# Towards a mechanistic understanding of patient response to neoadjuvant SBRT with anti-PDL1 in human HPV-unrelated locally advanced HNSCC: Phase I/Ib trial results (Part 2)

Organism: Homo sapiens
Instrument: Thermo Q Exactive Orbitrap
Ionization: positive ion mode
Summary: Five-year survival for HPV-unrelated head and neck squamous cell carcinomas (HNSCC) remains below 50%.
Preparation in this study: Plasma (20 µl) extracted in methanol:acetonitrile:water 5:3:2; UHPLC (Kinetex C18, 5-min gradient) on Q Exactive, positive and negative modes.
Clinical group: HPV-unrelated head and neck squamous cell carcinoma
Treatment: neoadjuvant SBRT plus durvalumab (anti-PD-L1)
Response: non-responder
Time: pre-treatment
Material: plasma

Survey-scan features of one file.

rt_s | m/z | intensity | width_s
64 | 354.284 | 3.8e4 | 47
64 | 188.070 | 3.4e4 | 5
64 | 208.039 | 3.2e4 | 14
64 | 199.169 | 3.2e4 | 13
64 | 227.200 | 2.4e4 | 5
64 | 195.138 | 2.3e4 | 3
64 | 132.531 | 1.9e5 | 4
64 | 181.026 | 1.5e5 | 9
64 | 85.065 | 6.7e4 | 56
64 | 226.083 | 6.4e4 | 9
64 | 142.123 | 6.3e4 | 12
64 | 154.050 | 5.2e4 | 6
64 | 125.529 | 3.8e4 | 35
64 | 160.097 | 3.8e4 | 14
64 | 190.050 | 3.3e4 | 30
64 | 129.055 | 2.8e4 | 8
64 | 459.196 | 2.7e4 | 2
65 | 162.058 | 5.1e4 | 11
65 | 198.052 | 4.6e4 | 7
65 | 161.081 | 4.1e4 | 16
65 | 138.980 | 2.8e4 | 8
65 | 153.066 | 2.1e5 | 11
65 | 335.018 | 6.3e4 | 32
65 | 489.958 | 5.3e4 | 20
65 | 305.018 | 3.5e4 | 34
65 | 397.071 | 7.3e4 | 20
66 | 164.067 | 2.5e4 | 4
66 | 218.138 | 2.2e5 | 5
66 | 325.220 | 2.3e4 | 2
66 | 203.994 | 2.2e4 | 4
67 | 87.092 | 2.5e5 | 48
67 | 242.034 | 6.1e4 | 13
67 | 195.526 | 4.1e4 | 4
67 | 102.535 | 2.9e4 | 2
67 | 123.080 | 2.7e4 | 5
67 | 493.995 | 2.7e4 | 4
67 | 157.122 | 2.7e4 | 5
67 | 250.147 | 2.6e4 | 5
67 | 229.011 | 2.6e4 | 2
67 | 104.107 | 3.3e5 | 23
67 | 171.034 | 1.0e5 | 39
67 | 144.138 | 9.6e4 | 21
67 | 112.520 | 9.1e4 | 19
67 | 199.999 | 4.0e4 | 43
67 | 127.087 | 4.0e4 | 36
67 | 101.096 | 3.1e4 | 22
67 | 201.972 | 2.7e4 | 4
67 | 115.095 | 2.3e4 | 5
67 | 130.008 | 2.4e5 | 46
67 | 143.118 | 1.0e5 | 21
67 | 127.123 | 5.9e4 | 22
67 | 355.042 | 4.7e4 | 39
67 | 127.075 | 4.7e4 | 4
67 | 173.081 | 3.9e4 | 40
67 | 303.921 | 3.6e4 | 17
67 | 130.123 | 3.3e4 | 13
67 | 257.074 | 3.3e4 | 5
67 | 156.102 | 2.5e4 | 7
67 | 126.055 | 2.5e4 | 5
68 | 81.053 | 1.8e5 | 23
68 | 157.994 | 4.1e4 | 12
68 | 94.065 | 2.6e4 | 19
68 | 95.044 | 3.9e4 | 3
68 | 116.524 | 3.2e4 | 5
68 | 386.990 | 2.5e4 | 5
69 | 133.097 | 3.1e4 | 36
69 | 119.014 | 3.1e4 | 2
69 | 156.966 | 2.8e4 | 2
69 | 97.040 | 2.9e4 | 38
69 | 235.169 | 2.8e4 | 7
69 | 181.122 | 2.7e4 | 30
70 | 241.216 | 2.3e4 | 5
71 | 157.994 | 4.0e4 | 2
71 | 101.011 | 3.1e4 | 3
71 | 160.076 | 3.0e4 | 4
71 | 137.964 | 2.3e4 | 4
71 | 143.931 | 7.3e4 | 59
71 | 155.993 | 4.1e4 | 9
71 | 353.045 | 3.7e4 | 29
71 | 149.988 | 3.3e4 | 22
71 | 708.037 | 2.7e4 | 5
71 | 310.022 | 2.7e4 | 5
71 | 94.545 | 2.6e4 | 3
71 | 124.977 | 2.4e4 | 10
71 | 174.012 | 2.3e4 | 3
71 | 266.122 | 2.2e4 | 3
71 | 201.008 | 1.5e5 | 17
71 | 378.040 | 1.4e5 | 30
71 | 132.035 | 2.5e4 | 3
71 | 97.065 | 2.3e4 | 5
72 | 252.071 | 7.0e4 | 11
72 | 150.027 | 6.7e4 | 63
72 | 110.009 | 3.2e4 | 4
72 | 333.914 | 2.8e4 | 5
72 | 172.018 | 2.6e4 | 8
72 | 83.037 | 2.4e4 | 3
72 | 161.128 | 2.3e4 | 3
72 | 95.044 | 2.6e4 | 4
72 | 159.006 | 2.4e4 | 6
72 | 113.107 | 2.2e4 | 2
